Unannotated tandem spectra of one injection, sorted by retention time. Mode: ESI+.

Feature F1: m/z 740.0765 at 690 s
{"mz_values": [740.0771,728.8969,724.6456,723.3779,525.2816,505.2635,438.7278,235.1314,186.1014,149.0615], "intensity_values": [1.00,0.19,0.18,0.17,0.23,0.17,0.47,0.16,0.16,0.16]}

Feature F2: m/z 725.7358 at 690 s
{"mz_values": [725.7357,724.1592,724.1450,723.8914,679.3743,583.3065,525.2907,438.2320,410.2219,313.1561], "intensity_values": [1.00,0.14,0.12,0.09,0.08,0.09,0.07,0.08,0.13,0.10]}

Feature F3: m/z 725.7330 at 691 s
{"mz_values": [725.7327,724.1512,723.9008,525.2668,496.7658,438.2327,416.8714,409.2176,380.1899,186.0982], "intensity_values": [1.00,0.10,0.15,0.12,0.09,0.12,0.13,0.09,0.15,0.10]}

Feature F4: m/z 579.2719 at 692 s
{"mz_values": [579.2737,577.4233,383.1575,373.1748,355.0139,327.1826,271.0869,255.0267,175.0087,90.9653], "intensity_values": [1.00,0.13,0.13,0.26,0.14,0.21,0.14,0.25,0.14,0.12]}

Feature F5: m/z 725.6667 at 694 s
{"mz_values": [725.6638,724.0786,679.3137,642.2925,497.2185,438.1950,409.1740,380.6548,351.1449,175.0929], "intensity_values": [1.00,0.11,0.05,0.06,0.06,0.06,0.06,0.06,0.06,0.05]}

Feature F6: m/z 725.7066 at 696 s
{"mz_values": [725.7114,724.1292,723.8844,525.2580,496.7578,496.2479,409.1980,389.1881,273.1412,177.0870], "intensity_values": [1.00,0.05,0.06,0.04,0.06,0.05,0.06,0.06,0.04,0.04]}

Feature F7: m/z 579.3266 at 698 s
{"mz_values": [579.3251,429.1474,373.2140,327.2163,283.2511,247.0413,221.0049,158.9565,140.0625,90.9709], "intensity_values": [1.00,0.12,0.16,0.12,0.13,0.11,0.12,0.14,0.15,0.13]}

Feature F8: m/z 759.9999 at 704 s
{"mz_values": [759.9907,742.6678,613.0143,573.1306,525.4452,493.4253,432.1082,393.8141,380.3143,85.0827], "intensity_values": [1.00,0.13,0.13,0.14,0.14,0.14,0.14,0.13,0.17,0.15]}

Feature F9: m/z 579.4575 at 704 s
{"mz_values": [579.4572,577.5225,553.8995,409.2628,373.3051,353.0477,313.1451,313.1099,253.0550,199.0359], "intensity_values": [1.00,0.11,0.11,0.12,0.17,0.14,0.12,0.11,0.16,0.13]}

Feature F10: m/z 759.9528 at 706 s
{"mz_values": [759.9518,725.8276,609.5085,583.9794,554.4370,518.4345,493.7199,351.2834,215.1746,132.1071], "intensity_values": [1.00,0.13,0.13,0.13,0.19,0.13,0.15,0.13,0.13,0.14]}

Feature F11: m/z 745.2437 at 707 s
{"mz_values": [745.2413,743.5659,737.5654,728.0502,641.4794,554.4287,496.3664,467.3547,389.2819,313.2274], "intensity_values": [1.00,0.25,0.13,0.13,0.15,0.13,0.22,0.14,0.12,0.20]}

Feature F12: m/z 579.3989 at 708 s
{"mz_values": [579.4000,558.7964,495.3392,373.2701,341.0990,328.2587,327.2555,227.1120,199.0740,191.0474], "intensity_values": [1.00,0.11,0.10,0.17,0.11,0.13,0.28,0.15,0.10,0.10]}

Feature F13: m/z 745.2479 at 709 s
{"mz_values": [745.2435,743.4930,621.4691,554.4257,525.4037,496.8672,496.3793,467.3568,447.3290,233.2021], "intensity_values": [1.00,0.14,0.09,0.22,0.09,0.11,0.10,0.08,0.10,0.08]}

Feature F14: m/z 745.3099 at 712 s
{"mz_values": [745.3116,743.6302,724.8708,679.5969,554.9642,519.4142,505.4308,496.4139,467.3878,447.3721], "intensity_values": [1.00,0.08,0.06,0.06,0.08,0.06,0.06,0.10,0.07,0.06]}

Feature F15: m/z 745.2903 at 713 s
{"mz_values": [745.2877,743.6021,563.4617,554.4516,447.3593,438.3528,389.3098,380.3067,233.2116,117.1090], "intensity_values": [1.00,0.06,0.05,0.05,0.06,0.07,0.05,0.05,0.05,0.07]}

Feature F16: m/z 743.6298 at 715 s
{"mz_values": [740.3604,710.8417,496.9123,467.3700,438.3516,409.8232,409.3265,389.3075,233.2064,117.1090], "intensity_values": [0.48,0.73,0.54,0.73,1.00,0.63,0.64,0.50,0.63,0.63]}

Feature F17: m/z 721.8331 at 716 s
{"mz_values": [721.8308,718.5964,718.5556,708.0670,707.5909,670.5535,642.5031,495.8990,447.3538,438.3501], "intensity_values": [1.00,0.30,0.24,0.24,0.24,0.33,0.29,0.24,0.27,0.25]}

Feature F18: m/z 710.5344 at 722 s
{"mz_values": [710.5314,707.7736,707.5135,707.2898,496.3712,409.2967,373.2635,327.2504,186.1453,117.1013], "intensity_values": [1.00,0.34,0.35,0.34,0.43,0.41,0.52,0.36,0.40,0.39]}

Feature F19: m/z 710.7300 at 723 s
{"mz_values": [710.7329,707.2289,654.8408,554.3819,438.2966,409.2630,380.7539,329.1995,313.1992,274.1930], "intensity_values": [1.00,0.31,0.19,0.32,0.24,0.27,0.30,0.19,0.29,0.20]}

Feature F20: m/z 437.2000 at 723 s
{"mz_values": [437.2015,369.2297,351.8412,327.2276,255.1599,199.0088,189.0520,166.0017,163.0013,140.0716], "intensity_values": [1.00,0.12,0.12,0.13,0.12,0.11,0.13,0.11,0.21,0.20]}

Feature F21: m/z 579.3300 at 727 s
{"mz_values": [579.3271,576.4026,373.2761,328.2230,327.2179,288.9018,240.9941,220.9475,184.0770,158.9599], "intensity_values": [1.00,0.18,0.13,0.20,0.21,0.14,0.12,0.12,0.12,0.12]}

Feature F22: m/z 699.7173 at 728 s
{"mz_values": [699.7180,696.4507,583.8885,554.3601,496.3344,458.3058,447.3026,409.7734,409.2688,380.2522], "intensity_values": [1.00,0.16,0.16,0.21,0.40,0.19,0.17,0.23,0.34,0.18]}

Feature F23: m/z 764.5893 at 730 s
{"mz_values": [764.5886,761.3410,761.0836,748.5646,737.5621,641.9848,641.4885,409.2930,380.7711,117.1010], "intensity_values": [1.00,0.15,0.11,0.15,0.13,0.12,0.11,0.15,0.12,0.14]}

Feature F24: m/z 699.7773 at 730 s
{"mz_values": [699.7802,696.7728,696.5181,674.6984,496.8709,438.3400,401.2901,380.2796,313.2298,158.9760], "intensity_values": [1.00,0.38,0.38,0.21,0.24,0.22,0.32,0.24,0.34,0.22]}

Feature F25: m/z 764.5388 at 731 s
{"mz_values": [764.5346,728.2468,595.2794,563.3863,438.2938,409.7799,409.2707,371.2396,357.9096,350.2301], "intensity_values": [1.00,0.06,0.06,0.06,0.12,0.05,0.08,0.07,0.05,0.05]}

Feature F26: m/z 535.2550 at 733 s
{"mz_values": [535.2574,533.3002,401.1679,388.0939,322.2791,287.1168,255.0410,223.0233,192.9782,140.0496], "intensity_values": [1.00,0.15,0.13,0.11,0.11,0.12,0.11,0.12,0.12,0.12]}

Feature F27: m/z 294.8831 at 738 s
{"mz_values": [247.9200,229.9210,198.8872,187.9249,158.9355,135.9462,117.9369,115.9405,96.0584,96.0389], "intensity_values": [0.13,0.12,0.13,0.20,0.18,0.13,0.35,1.00,0.12,0.12]}

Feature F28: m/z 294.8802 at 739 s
{"mz_values": [267.1173,234.0860,213.8975,213.0726,158.9366,117.9357,116.9479,115.9416,90.9591,83.0109], "intensity_values": [0.18,0.15,0.20,0.26,0.15,0.85,0.14,1.00,0.22,0.15]}

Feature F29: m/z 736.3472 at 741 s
{"mz_values": [736.3438,727.6041,721.8410,721.3458,603.2836,467.2087,396.8497,371.1568,349.4085,331.1405], "intensity_values": [1.00,0.14,0.14,0.15,0.15,0.19,0.14,0.18,0.13,0.13]}

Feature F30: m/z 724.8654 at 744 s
{"mz_values": [724.8724,700.3893,554.7809,554.2822,526.2531,525.7549,516.2633,467.2276,437.7140,409.2050], "intensity_values": [1.00,0.25,0.37,0.27,0.28,0.26,0.26,0.39,0.31,0.50]}

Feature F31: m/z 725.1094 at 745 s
{"mz_values": [725.1104,721.3643,612.8167,563.2790,554.7694,496.2431,438.2165,351.1613,313.1394,186.0968], "intensity_values": [1.00,0.14,0.14,0.14,0.12,0.22,0.18,0.15,0.13,0.14]}

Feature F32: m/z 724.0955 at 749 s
{"mz_values": [722.0904,721.9357,721.8272,721.5667,641.8040,612.2899,496.2184,438.1962,429.1854,409.1863], "intensity_values": [1.00,0.61,0.78,0.60,0.61,0.65,0.81,0.59,0.69,0.70]}

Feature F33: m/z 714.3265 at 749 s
{"mz_values": [714.3318,711.2798,569.2595,526.2501,409.1815,396.8352,395.1616,373.1573,371.1599,351.1558], "intensity_values": [1.00,0.31,0.33,0.32,0.34,0.30,0.30,0.31,0.31,0.33]}

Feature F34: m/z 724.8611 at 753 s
{"mz_values": [724.8592,721.8525,721.6008,699.3354,582.2867,554.2699,525.2582,505.2485,466.2389,438.7163], "intensity_values": [1.00,0.67,0.37,0.40,0.37,0.50,0.38,0.35,0.41,0.42]}

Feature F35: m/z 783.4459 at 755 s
{"mz_values": [783.4493,496.7921,496.2779,438.2394,410.8802,409.4510,409.2253,373.1873,248.1281,99.0700], "intensity_values": [1.00,0.17,0.17,0.36,0.17,0.16,0.15,0.25,0.15,0.16]}

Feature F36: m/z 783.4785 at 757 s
{"mz_values": [783.4736,780.2077,779.4776,764.7014,751.1968,467.7806,438.2511,409.2257,373.1974,351.1883], "intensity_values": [1.00,0.11,0.13,0.11,0.19,0.16,0.16,0.14,0.11,0.16]}

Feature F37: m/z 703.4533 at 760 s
{"mz_values": [703.4540,701.4612,700.8540,700.7082,700.4415,699.7236,584.3850,554.3579,380.2435,351.7165], "intensity_values": [1.00,0.25,0.21,0.23,0.26,0.22,0.27,0.32,0.28,0.23]}

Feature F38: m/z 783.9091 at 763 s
{"mz_values": [783.9072,750.7726,750.4862,552.7053,526.3774,505.3546,496.3562,487.3438,467.3336,117.0951], "intensity_values": [1.00,0.08,0.09,0.07,0.07,0.15,0.10,0.07,0.08,0.16]}

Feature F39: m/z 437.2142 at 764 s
{"mz_values": [437.2139,373.2373,327.2450,325.2238,303.0218,301.0594,255.0627,232.9986,148.9909,90.9809], "intensity_values": [1.00,0.14,0.27,0.29,0.15,0.17,0.14,0.15,0.17,0.19]}

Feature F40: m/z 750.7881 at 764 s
{"mz_values": [750.7852,747.5188,641.9595,583.4250,554.4061,525.8832,496.3571,467.3296,438.3085,380.2663], "intensity_values": [1.00,0.34,0.33,0.25,0.31,0.23,0.30,0.24,0.29,0.31]}

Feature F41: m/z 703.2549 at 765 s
{"mz_values": [703.2537,701.1222,700.2446,699.7431,688.7478,679.4987,554.4061,485.7135,447.3066,158.9725], "intensity_values": [1.00,0.23,0.35,0.31,0.27,0.21,0.21,0.25,0.22,0.26]}

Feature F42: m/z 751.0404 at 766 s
{"mz_values": [751.0444,749.5347,736.2733,678.4696,600.4114,525.3829,496.8637,496.3658,380.7699,380.2641], "intensity_values": [1.00,0.19,0.29,0.19,0.25,0.21,0.20,0.23,0.22,0.26]}

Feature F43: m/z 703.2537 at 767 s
{"mz_values": [703.2570,700.9002,700.0065,699.5035,689.2563,688.5833,554.8998,396.9484,391.2591,146.1102], "intensity_values": [1.00,0.18,0.27,0.21,0.25,0.19,0.39,0.20,0.22,0.20]}

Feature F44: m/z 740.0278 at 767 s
{"mz_values": [740.0331,737.5243,735.9770,700.0207,583.9104,554.3964,525.3644,496.3562,380.7645,380.2713], "intensity_values": [1.00,0.24,0.26,0.27,0.24,0.30,0.26,0.27,0.30,0.28]}

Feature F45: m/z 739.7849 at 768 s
{"mz_values": [739.7812,725.5094,703.2560,641.4611,612.4382,555.4112,496.3548,438.3036,380.2666,175.1199], "intensity_values": [1.00,0.29,0.21,0.20,0.20,0.22,0.23,0.31,0.19,0.30]}

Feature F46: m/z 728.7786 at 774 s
{"mz_values": [728.7750,726.2902,725.5256,525.8775,493.0277,467.3306,454.3294,409.7930,314.2077,222.1637], "intensity_values": [1.00,0.24,0.35,0.21,0.19,0.35,0.21,0.19,0.19,0.20]}

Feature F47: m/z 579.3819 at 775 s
{"mz_values": [579.3828,454.2404,443.2451,373.2542,327.2437,279.1161,274.9865,269.1922,255.0714,76.9875], "intensity_values": [1.00,0.11,0.11,0.18,0.29,0.12,0.12,0.12,0.27,0.17]}

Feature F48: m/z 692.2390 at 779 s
{"mz_values": [692.2347,677.7137,670.9733,632.4518,467.3269,447.3048,400.2860,313.2101,157.1082,109.0804], "intensity_values": [1.00,0.22,0.29,0.19,0.25,0.20,0.20,0.24,0.20,0.20]}

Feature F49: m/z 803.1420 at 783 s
{"mz_values": [803.1464,621.3574,603.3445,524.3005,496.2908,467.7616,448.9246,447.2402,215.1257,183.0911], "intensity_values": [1.00,0.17,0.12,0.12,0.15,0.15,0.13,0.14,0.24,0.14]}

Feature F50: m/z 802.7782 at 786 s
{"mz_values": [802.7770,765.3881,765.1517,736.1522,556.2762,554.7983,538.2620,467.2475,438.2239,371.6861], "intensity_values": [1.00,0.14,0.14,0.13,0.12,0.20,0.13,0.21,0.14,0.12]}

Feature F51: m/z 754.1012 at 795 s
{"mz_values": [754.0939,751.3492,750.5947,718.0723,612.2841,554.2540,525.2386,485.1938,345.1289,108.0577], "intensity_values": [1.00,0.15,0.16,0.16,0.14,0.13,0.10,0.11,0.16,0.10]}

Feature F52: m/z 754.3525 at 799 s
{"mz_values": [754.3521,718.0748,612.7924,583.2743,525.2466,467.7169,467.2081,429.1966,380.6853,102.0430], "intensity_values": [1.00,0.29,0.21,0.32,0.28,0.27,0.25,0.26,0.24,0.21]}

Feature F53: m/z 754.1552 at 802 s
{"mz_values": [754.1557,750.6510,750.4035,467.2423,410.2066,371.6931,351.6846,255.0273,250.1307,186.1022], "intensity_values": [1.00,0.21,0.35,0.25,0.32,0.18,0.28,0.21,0.20,0.28]}

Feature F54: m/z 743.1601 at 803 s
{"mz_values": [743.1583,739.9172,738.9044,727.5873,525.2924,496.2758,438.2350,267.1422,133.0677,124.0690], "intensity_values": [1.00,0.21,0.22,0.21,0.24,0.32,0.26,0.22,0.21,0.21]}

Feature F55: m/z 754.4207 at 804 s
{"mz_values": [754.4244,750.1726,724.4112,717.4034,506.9456,496.2807,409.2163,313.1729,157.0857,117.0761], "intensity_values": [1.00,0.16,0.16,0.18,0.16,0.26,0.19,0.17,0.17,0.18]}

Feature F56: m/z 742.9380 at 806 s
{"mz_values": [742.9316,740.4706,739.4390,707.1599,706.1559,612.8613,569.9831,467.7778,467.2647,198.9544], "intensity_values": [1.00,0.22,0.22,0.37,0.24,0.31,0.23,0.28,0.35,0.23]}

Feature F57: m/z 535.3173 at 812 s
{"mz_values": [535.3164,401.1437,299.1513,270.7672,241.0923,239.0502,177.1382,156.0101,155.0259,140.0691], "intensity_values": [1.00,0.14,0.16,0.14,0.11,0.12,0.14,0.13,0.20,0.11]}

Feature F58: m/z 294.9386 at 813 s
{"mz_values": [247.9714,237.1260,221.0994,213.1120,174.0314,133.9754,118.9628,117.9597,116.9668,115.9637], "intensity_values": [0.11,0.10,0.10,0.10,0.10,0.17,0.14,0.57,0.12,1.00]}

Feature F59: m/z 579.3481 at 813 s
{"mz_values": [579.3521,577.3959,441.2153,343.2235,328.2297,291.0233,277.0006,273.0708,189.0135,147.0029], "intensity_values": [1.00,0.17,0.16,0.12,0.21,0.13,0.12,0.11,0.12,0.12]}

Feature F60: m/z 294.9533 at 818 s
{"mz_values": [255.2983,247.9791,229.9689,158.9731,135.0074,133.9785,118.9679,117.9638,115.9688,78.9312], "intensity_values": [0.11,0.13,0.22,0.19,0.13,0.11,0.22,0.71,1.00,0.12]}

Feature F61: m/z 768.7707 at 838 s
{"mz_values": [765.5149,764.9672,746.0779,644.7687,583.8932,493.3248,467.3112,410.2728,264.1856,186.1369], "intensity_values": [1.00,0.44,0.34,0.34,0.35,0.34,0.38,0.43,0.33,0.41]}

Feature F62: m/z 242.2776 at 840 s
{"mz_values": [242.2777,198.2139,186.2164,185.2056,184.2032,143.1586,142.1559,130.1537,128.1386,100.1084], "intensity_values": [0.85,0.12,0.38,0.06,0.14,0.12,1.00,0.13,0.06,0.50]}

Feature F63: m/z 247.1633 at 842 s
{"mz_values": [165.1108,148.0848,125.0872,124.0852,107.0582], "intensity_values": [0.08,0.23,0.07,1.00,0.11]}

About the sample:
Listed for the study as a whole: Staphylococcus aureus, Staphylococcus haemolyticus, Acinetobacter pittii, Pantoea conspicua
Acquired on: maXis
Study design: Bacterial isolates from the International Space Station were extracted with 50% methanol and profiled by C18 LC-MS/MS in positive mode. The study pairs metabolomic data with metagenomes of each isolate. Runs include isolate samples, solvent and resuspension buffer blanks.
Preparation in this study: 50% MeOH extraction of bacterial isolates; C18 reversed-phase UHPLC, Bruker maXis Impact QTOF, positive mode LC-MS/MS, 5 uL injection.
This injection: extract: 50% methanol; method: C18 reversed phase, positive mode, maXis Impact; material: bacterial isolate extract
Data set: Metabolome vs Metagenome Project
